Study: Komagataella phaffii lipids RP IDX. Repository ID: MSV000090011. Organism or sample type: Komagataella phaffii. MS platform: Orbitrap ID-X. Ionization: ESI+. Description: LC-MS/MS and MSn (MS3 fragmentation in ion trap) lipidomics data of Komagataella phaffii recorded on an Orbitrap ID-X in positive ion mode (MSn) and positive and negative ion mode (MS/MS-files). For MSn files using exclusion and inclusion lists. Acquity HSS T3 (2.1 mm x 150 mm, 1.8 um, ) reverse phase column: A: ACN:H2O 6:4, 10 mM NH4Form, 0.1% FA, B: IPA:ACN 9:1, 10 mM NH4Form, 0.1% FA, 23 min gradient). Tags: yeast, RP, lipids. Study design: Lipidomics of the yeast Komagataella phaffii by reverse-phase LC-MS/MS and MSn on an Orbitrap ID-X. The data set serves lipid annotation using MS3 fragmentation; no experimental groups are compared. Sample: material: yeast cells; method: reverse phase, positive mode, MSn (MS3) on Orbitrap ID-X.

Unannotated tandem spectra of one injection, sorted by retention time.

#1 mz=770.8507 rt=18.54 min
226.886/4.2 362.964/25.1
430.851/68.0 497.665/3.4
498.894/81.8 566.876/60.7
567.386/3.8 634.023/6.6
634.907/100.0 702.882/64.5
703.568/5.3

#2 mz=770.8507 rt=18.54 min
90.976/3.5 125.084/3.4
158.964/8.1 226.951/100.0
257.786/4.2 294.939/14.9
345.994/4.6 357.061/4.4
362.926/26.4 405.312/4.2
430.915/10.7 440.005/4.8
482.164/3.9 576.233/4.5
593.157/5.1

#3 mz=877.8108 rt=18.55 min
248.237/7.0 344.984/8.0
363.006/12.5 388.293/8.7
536.450/14.3 566.936/7.3
578.613/11.6 623.474/7.7
673.360/9.2 728.531/10.8
741.946/17.8 757.993/8.7
763.093/7.7 809.690/8.6
817.621/16.4 826.280/7.8
829.461/15.2 842.330/13.2
859.793/39.6 860.670/100.0
861.669/8.5 868.597/8.2

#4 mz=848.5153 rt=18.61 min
269.110/9.9 283.134/3.1
297.312/3.3 315.262/4.6
373.265/12.8 397.169/9.7
463.534/4.4 595.389/3.0
623.349/3.0 699.180/3.1
712.813/4.6 727.454/15.9
779.806/4.4 787.539/4.6
831.054/4.2 831.546/100.0
832.055/3.4 832.357/5.9

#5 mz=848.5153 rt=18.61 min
89.060/57.7 105.070/100.0
121.080/46.2 133.086/67.1
161.906/44.8 222.887/59.0
254.774/57.8 592.832/63.4
673.562/66.7 807.172/66.1

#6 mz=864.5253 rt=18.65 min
105.070/95.8 113.986/49.7
133.086/100.0 135.039/47.4
172.200/59.5 185.099/51.6
196.248/73.0 197.198/55.9
422.310/62.9 477.275/88.4
526.226/68.2 747.588/74.6

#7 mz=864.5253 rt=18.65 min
329.284/20.5 353.135/4.8
362.681/5.5 415.220/4.6
430.969/5.5 477.187/6.0
477.530/14.8 521.316/7.5
583.425/5.0 639.597/24.6
660.725/6.5 699.556/10.1
710.979/6.8 742.467/5.3
743.478/85.2 743.967/5.9
744.741/10.2 829.275/15.6
829.629/23.1 846.469/8.2
847.421/100.0 847.888/11.2

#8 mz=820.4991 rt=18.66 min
258.861/4.3 309.085/4.1
311.236/5.2 329.293/9.4
353.156/5.7 477.252/13.6
505.287/4.4 521.208/4.4
523.291/4.2 595.379/22.5
611.374/9.0 616.873/8.5
684.581/12.0 684.914/9.2
697.503/5.4 699.427/67.6
752.825/11.0 785.468/26.6
802.949/7.2 803.487/100.0
803.956/6.0 804.658/6.8

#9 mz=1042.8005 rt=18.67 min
362.994/7.2 429.010/4.9
430.772/4.8 431.126/13.5
498.863/8.7 566.807/13.4
567.202/4.2 634.817/25.2
635.140/7.7 635.863/5.9
702.794/30.6 703.152/15.5
770.855/100.0 771.969/7.3
838.553/4.4 838.946/53.2
872.756/4.3 906.845/56.7
974.157/4.7 974.879/22.6
1019.610/4.6 1025.843/14.0

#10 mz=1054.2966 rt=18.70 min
149.044/16.0 167.055/25.0
221.084/25.2 225.043/31.6
239.095/57.6 240.095/18.5
279.139/7.4 281.051/20.1
285.009/18.2 299.062/90.8
300.062/33.0 341.017/7.3
355.070/100.0 356.070/61.7
359.028/41.8 360.029/28.4
415.036/23.1 416.037/19.1
418.994/8.8 429.088/18.5
430.089/14.3 500.676/7.4

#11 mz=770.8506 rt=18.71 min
362.857/14.7 430.818/61.7
498.896/64.7 566.896/67.7
567.613/3.2 633.843/3.9
634.947/100.0 635.953/4.0
702.806/70.9 703.243/5.2
753.626/4.5

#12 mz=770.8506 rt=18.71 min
158.964/8.6 216.176/3.3
226.951/100.0 287.050/3.3
294.939/8.3 345.167/3.7
362.927/29.2 430.915/11.1
470.134/3.5 476.401/3.7
612.543/3.4 628.044/3.3

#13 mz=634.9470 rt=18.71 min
91.092/16.1 159.066/70.5
226.895/100.0 227.257/3.0
362.930/13.8

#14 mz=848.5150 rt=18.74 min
254.032/3.6 296.106/3.3
300.224/3.3 339.233/5.8
487.117/3.8 593.257/5.8
595.343/5.8 681.547/3.2
699.371/4.9 711.735/3.3
727.439/18.9 727.885/3.1
780.530/3.6 780.937/3.1
789.357/6.5 824.860/4.9
831.168/6.5 831.494/100.0
831.854/11.7 832.461/5.7

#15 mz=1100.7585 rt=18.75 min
420.735/16.1 488.852/10.1
556.743/32.2 624.837/19.4
692.830/59.2 759.618/17.4
760.800/52.6 828.797/100.0
869.861/12.9 896.735/91.8
964.736/84.9 965.480/11.2
998.765/19.3 999.314/10.8
1020.377/11.2 1032.772/29.7
1034.123/16.6 1054.626/11.2
1065.674/11.4 1067.044/10.2
1083.801/11.0 1084.398/10.6

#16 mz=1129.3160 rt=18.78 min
149.044/12.5 167.055/19.3
221.084/31.6 221.096/8.0
225.043/31.6 226.042/10.4
239.094/55.5 240.096/11.0
275.078/7.5 281.051/13.6
285.009/18.2 299.061/64.7
300.062/18.3 301.058/15.4
355.069/100.0 356.070/30.4
357.067/33.7 359.028/58.8
360.028/25.0 361.026/16.9
429.087/27.9 430.090/14.4

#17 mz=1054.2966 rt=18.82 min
146.901/3.2 149.044/11.4
167.055/21.5 179.148/3.7
221.084/24.8 225.043/22.4
239.094/51.6 281.051/11.1
285.009/15.0 295.103/7.3
299.061/80.8 325.942/4.5
344.975/9.4 355.069/100.0
359.028/52.0 373.079/5.5
389.341/5.4 399.930/4.6
415.036/24.4 418.994/9.1
429.088/25.7 468.278/5.1

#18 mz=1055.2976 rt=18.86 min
149.044/17.8 167.055/26.8
221.084/30.5 225.042/44.8
239.095/49.2 281.051/13.4
285.009/16.0 299.061/90.1
300.062/30.2 301.058/27.2
355.069/100.0 356.069/37.4
357.067/33.8 359.028/46.9
360.029/17.6 361.026/18.7
415.039/19.4 417.032/16.0
429.091/13.7 430.089/14.2
526.545/9.8 584.625/10.7

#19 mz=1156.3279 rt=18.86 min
111.996/52.0 128.143/53.7
149.983/61.5 174.053/76.6
177.022/76.7 192.060/74.9
268.949/77.0 305.111/77.9
1079.269/98.2 1103.699/100.0

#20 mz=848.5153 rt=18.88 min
89.060/44.2 105.070/63.5
108.040/28.4 119.024/36.6
133.086/100.0 135.036/35.8
170.177/41.0 182.022/36.5
199.831/41.5 219.905/43.0
225.127/68.8 315.301/43.5
320.656/40.0 549.800/41.5
642.167/45.0 738.473/53.2
828.965/52.6

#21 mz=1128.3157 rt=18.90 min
149.045/14.4 167.055/23.4
221.084/27.3 225.043/31.8
239.095/49.6 240.096/8.5
281.051/17.2 285.009/15.7
299.062/71.6 300.062/18.6
341.018/11.0 355.070/100.0
356.070/38.3 359.028/77.6
360.029/21.2 415.037/12.2
416.037/11.0 418.997/9.3
429.089/31.3 430.089/16.9
717.043/6.6 763.011/6.4

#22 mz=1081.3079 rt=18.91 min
113.124/52.7 152.103/59.5
205.829/69.3 230.789/91.9
445.663/80.4 538.852/100.0
746.054/84.3

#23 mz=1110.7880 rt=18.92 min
498.745/4.6 499.144/6.7
566.897/15.0 634.953/10.0
701.895/5.4 702.780/37.0
703.182/6.7 770.096/4.6
770.854/52.8 838.831/100.0
839.743/4.2 898.812/6.2
906.848/53.0 917.551/4.3
918.507/5.4 973.867/4.2
974.761/43.1 975.279/8.3
976.099/4.2 976.435/5.0
999.906/5.2 1087.372/4.6

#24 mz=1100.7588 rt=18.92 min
488.853/19.2 556.656/17.0
557.806/9.2 624.809/24.8
635.043/9.5 666.641/10.2
692.780/56.5 744.895/8.9
758.604/12.7 760.854/59.9
828.713/100.0 829.082/31.9
862.954/8.9 896.795/96.1
906.737/9.5 941.165/9.1
964.726/80.6 965.211/27.7
993.617/11.6 1032.705/30.4
1034.391/8.9 1083.594/11.3

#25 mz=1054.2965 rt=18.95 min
149.045/10.2 167.055/19.4
221.084/24.0 225.042/28.2
239.095/48.2 240.095/11.9
281.051/11.5 285.009/12.7
295.103/8.9 299.061/69.0
300.062/32.1 355.069/100.0
356.070/48.8 359.028/48.4
360.028/22.4 415.037/25.3
416.039/7.5 416.437/7.2
429.088/16.9 430.089/8.3
458.737/6.7 606.315/6.8

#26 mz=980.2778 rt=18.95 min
149.045/11.1 167.055/17.2
221.084/15.7 225.043/18.2
239.095/40.4 242.104/6.1
281.027/5.1 281.051/16.5
285.009/6.3 299.061/100.0
330.295/5.3 339.910/5.4
341.018/12.0 355.070/69.9
359.028/64.5 396.729/6.2
415.036/28.2 418.991/7.7
429.088/36.2 503.104/10.1

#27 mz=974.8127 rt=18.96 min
362.925/7.9 430.868/31.9
498.885/24.8 566.943/38.8
567.702/3.9 568.187/3.6
634.863/37.1 636.031/4.9
701.904/4.3 702.575/4.7
702.917/89.4 770.896/89.3
771.810/3.2 838.818/100.0
839.331/5.7 839.934/3.4
906.256/4.0 906.763/19.3
907.149/3.2 928.456/3.2
951.707/4.9 957.699/6.4

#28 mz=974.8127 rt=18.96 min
102.992/8.8 108.015/10.9
108.145/7.8 113.090/8.6
143.941/10.2 226.951/100.0
275.924/14.1 294.939/15.3
323.660/13.9 362.926/96.9
407.679/14.4 430.913/51.2
487.555/16.5 667.850/14.9
713.684/15.9

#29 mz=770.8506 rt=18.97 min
226.911/5.3 362.831/25.2
430.893/77.8 431.463/3.6
498.966/59.8 566.862/73.7
567.485/4.6 634.810/100.0
635.852/3.6 702.852/85.8
753.669/6.4

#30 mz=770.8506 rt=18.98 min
158.964/6.9 226.951/100.0
260.819/3.7 294.939/14.5
298.280/3.5 327.855/3.0
327.968/3.2 338.758/3.2
362.927/27.2 401.162/4.0
414.295/3.3 430.914/12.9

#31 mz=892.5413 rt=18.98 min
102.118/48.4 105.070/83.4
127.949/67.0 130.987/69.0
133.085/97.6 144.963/80.9
149.090/77.4 198.920/93.1
325.088/100.0 431.847/89.0
594.859/95.1

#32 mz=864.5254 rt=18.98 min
269.159/3.2 311.113/4.7
329.177/14.0 373.197/7.7
463.345/5.8 477.168/4.8
477.984/3.5 639.399/12.0
697.442/3.8 699.437/3.2
743.412/58.4 743.931/4.1
744.536/7.9 753.818/3.5
818.907/3.6 829.516/24.5
847.567/100.0 848.497/4.6

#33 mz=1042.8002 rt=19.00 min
362.908/14.5 430.911/20.1
431.319/7.0 498.915/21.3
499.277/8.2 566.770/17.5
634.951/52.1 702.876/74.6
770.465/7.9 770.864/100.0
771.266/9.3 838.821/83.5
839.274/5.5 906.752/78.6
907.990/14.4 908.841/5.9
974.605/23.4 975.129/11.4
1007.999/4.9 1008.826/5.7
1020.483/5.5 1025.713/12.4

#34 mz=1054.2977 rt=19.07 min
149.045/14.8 167.055/20.5
221.084/24.0 225.043/28.6
239.095/55.4 240.095/10.9
281.051/11.4 285.010/11.2
299.061/84.2 300.062/35.7
304.264/8.0 341.019/8.1
344.977/10.2 355.070/100.0
356.071/41.0 359.029/56.7
360.029/22.6 373.080/10.3
415.037/31.5 416.038/12.1
429.089/19.1 430.090/11.4

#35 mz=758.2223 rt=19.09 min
125.139/5.9 147.107/25.8
147.115/14.7 147.122/7.1
149.045/10.0 167.055/22.9
184.073/13.1 188.920/7.8
221.084/12.1 226.951/18.4
239.095/30.1 281.050/19.3
299.062/100.0 339.362/10.0
355.070/45.6 359.029/48.6
399.732/10.5 415.036/32.7
429.089/43.0 442.273/9.6
503.107/18.5

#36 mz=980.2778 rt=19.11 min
104.884/4.3 149.045/11.0
167.055/21.4 221.085/22.9
225.043/29.8 239.095/45.4
281.051/24.2 295.104/6.5
299.062/100.0 341.018/11.8
355.070/73.8 359.028/76.5
395.244/6.2 396.446/5.7
415.036/28.6 429.089/42.2
547.023/6.6 718.684/6.1

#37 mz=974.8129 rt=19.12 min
362.884/7.5 371.046/3.1
429.501/3.6 430.830/18.2
498.916/21.6 566.769/21.6
567.081/12.3 634.837/34.1
635.327/10.3 702.477/7.0
702.920/100.0 769.032/5.3
770.578/5.8 770.896/82.3
838.522/4.5 838.898/85.5
839.425/3.3 859.400/3.9
904.885/3.6 906.875/30.8
957.672/4.8

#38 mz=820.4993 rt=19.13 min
89.060/33.0 105.070/42.5
133.086/65.6 147.104/75.9
147.112/100.0 147.120/45.0
147.126/34.5 226.950/35.4
234.284/36.7 272.073/41.3
370.329/35.4 400.750/42.1
433.784/39.6 528.895/43.4

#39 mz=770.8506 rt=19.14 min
226.993/7.6 294.794/3.7
362.911/20.2 430.916/64.9
498.449/5.1 498.853/73.1
499.754/3.2 566.841/59.5
567.488/4.7 634.052/3.2
634.871/100.0 702.819/78.6
753.075/3.4 753.648/7.4

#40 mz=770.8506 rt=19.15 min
158.964/6.8 226.951/100.0
238.816/3.2 271.189/3.3
294.939/12.6 362.927/25.0
430.914/8.8 517.855/3.7
635.296/3.1 657.009/4.0
695.017/3.5

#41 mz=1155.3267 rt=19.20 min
141.948/58.1 239.886/72.9
320.108/71.8 760.317/100.0
963.202/78.0

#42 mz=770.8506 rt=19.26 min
226.964/4.1 362.874/15.3
430.921/53.8 431.529/3.7
498.829/69.2 565.309/3.5
566.903/67.3 567.440/3.1
634.110/3.2 634.917/100.0
702.869/70.7 753.683/3.9

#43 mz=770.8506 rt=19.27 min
158.964/6.2 226.951/100.0
294.939/11.0 297.096/3.2
362.926/24.8 430.913/10.4
512.076/3.2 625.927/3.4

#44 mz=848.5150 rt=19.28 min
311.026/4.2 312.996/3.6
341.136/3.2 373.234/7.7
417.325/5.1 489.422/4.0
712.314/3.6 727.515/16.7
728.375/4.1 787.478/4.1
813.625/4.8 831.477/100.0
831.995/12.1

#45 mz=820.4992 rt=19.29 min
329.242/8.6 430.960/5.0
477.336/4.8 505.186/3.2
595.316/14.0 611.289/4.9
616.852/10.5 655.271/3.7
684.580/6.1 684.913/5.1
699.030/4.8 699.401/79.7
699.904/4.3 717.743/5.2
752.852/9.2 757.421/6.0
760.824/3.4 785.502/18.2
785.904/5.2 802.716/8.7
803.478/100.0

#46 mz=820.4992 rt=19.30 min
89.060/42.0 133.086/100.0
133.865/47.5 160.856/58.9
397.132/79.9 499.533/80.3

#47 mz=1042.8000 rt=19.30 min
103.102/8.3 143.825/13.5
147.095/15.0 147.102/25.8
147.110/58.6 147.118/21.3
147.125/15.5 155.904/14.1
172.860/14.1 179.957/17.1
220.181/16.5 226.951/61.5
362.926/100.0 430.913/56.5
477.927/18.9 590.615/18.8

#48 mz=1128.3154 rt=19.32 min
149.045/12.6 167.055/21.3
221.084/20.8 225.043/33.0
239.095/66.0 239.108/9.3
240.094/12.9 281.051/12.1
285.010/16.0 299.061/75.9
300.062/23.7 344.975/7.5
355.070/100.0 356.070/40.1
359.028/60.5 360.030/25.0
415.037/15.3 429.089/33.8
430.088/16.7 1009.617/7.2
1096.526/8.5 1097.349/8.1

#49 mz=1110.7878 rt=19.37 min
362.843/9.4 430.836/22.9
498.987/13.4 566.948/14.3
634.868/44.0 702.926/59.5
770.877/77.7 771.599/6.2
838.313/5.4 838.849/100.0
839.909/5.6 906.340/12.7
906.832/82.1 940.936/6.7
974.842/41.5 978.148/5.1
1042.213/8.6 1042.784/26.3
1043.169/5.4 1044.059/8.5
1088.328/8.3 1094.158/10.7

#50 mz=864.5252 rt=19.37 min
311.262/3.4 313.182/3.8
329.131/12.3 419.132/3.9
477.467/3.4 505.929/3.0
611.521/3.6 639.468/8.1
655.477/5.3 699.442/3.1
728.966/7.3 743.504/72.8
781.995/3.6 820.538/3.6
829.611/23.5 830.136/3.1
845.987/3.1 846.645/4.0
847.462/100.0 847.939/5.2
848.273/4.8 855.735/6.0

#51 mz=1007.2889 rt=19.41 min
124.840/53.0 171.861/71.3
440.770/75.6 455.057/90.5
487.926/84.9 502.353/76.2
698.343/96.2 877.696/87.6
958.028/100.0

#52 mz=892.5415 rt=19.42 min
280.967/6.0 325.236/4.6
355.144/10.0 373.273/8.1
419.185/13.0 505.235/4.3
530.686/5.6 541.497/5.4
593.329/4.6 628.977/6.1
688.918/7.5 756.752/13.6
769.375/7.7 771.523/36.5
784.899/5.2 798.462/5.3
824.715/15.4 857.476/9.9
869.438/7.8 874.358/10.6
874.860/8.8 875.608/100.0

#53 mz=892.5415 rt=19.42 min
103.010/38.5 105.070/61.0
105.073/44.1 107.131/35.8
119.122/46.2 133.086/100.0
173.176/51.8 256.256/70.3
421.892/75.8 571.035/68.9
789.181/85.2

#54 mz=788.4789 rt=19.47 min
269.159/8.8 297.167/5.6
299.070/5.1 313.153/7.8
341.105/5.4 447.881/7.1
515.953/6.9 516.721/6.3
583.703/8.4 584.720/6.6
603.706/9.3 639.323/7.3
651.746/14.8 652.843/17.2
719.803/5.8 720.826/11.1
727.597/8.7 743.631/9.1
753.440/5.7 770.507/13.2
771.512/100.0 772.544/11.0

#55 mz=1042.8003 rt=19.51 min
430.795/14.4 478.381/3.6
499.033/4.9 566.865/16.3
567.464/3.4 634.920/54.8
702.916/58.8 703.505/3.9
743.610/4.1 770.508/13.9
770.871/100.0 838.409/7.3
838.865/64.3 840.120/5.0
872.811/4.8 904.879/3.8
906.831/71.2 907.554/3.7
951.933/5.5 974.781/15.3
1019.731/5.0 1025.639/9.0

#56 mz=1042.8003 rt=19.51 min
144.832/14.2 174.791/17.7
176.134/16.2 226.951/100.0
281.981/19.7 294.939/22.6
311.256/20.1 362.926/85.7
430.913/60.8 588.004/24.2
975.059/22.4

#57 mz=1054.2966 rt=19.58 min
149.045/9.0 167.055/14.1
221.084/23.7 225.043/23.5
239.094/54.6 281.051/12.9
285.009/17.6 295.103/8.8
299.061/71.7 341.017/7.3
341.709/6.5 344.977/6.6
355.070/100.0 359.028/51.8
373.080/8.1 415.036/26.9
429.088/25.7 579.034/6.0
650.379/5.6 655.221/6.6
802.130/6.4 946.414/6.0

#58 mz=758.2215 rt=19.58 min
89.920/5.5 91.057/6.0
149.044/9.4 155.087/8.4
167.055/12.0 184.073/16.1
195.806/10.5 221.083/10.8
225.043/16.4 226.951/20.0
239.095/34.3 239.796/8.7
281.051/16.1 285.009/11.0
299.061/100.0 355.069/37.5
359.028/47.0 415.037/33.3
429.089/23.9 432.449/8.5
503.106/14.7 617.729/8.9

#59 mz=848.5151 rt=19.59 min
252.943/3.2 373.202/13.7
592.776/3.2 635.734/6.4
643.906/3.5 644.922/3.3
711.828/4.4 712.312/3.8
713.291/4.8 727.441/17.4
727.943/3.2 742.850/3.4
779.692/5.0 802.836/5.2
825.529/4.8 830.787/4.8
831.552/100.0 832.337/4.5

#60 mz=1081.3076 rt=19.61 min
124.834/63.2 374.426/88.1
928.797/97.9 944.536/100.0
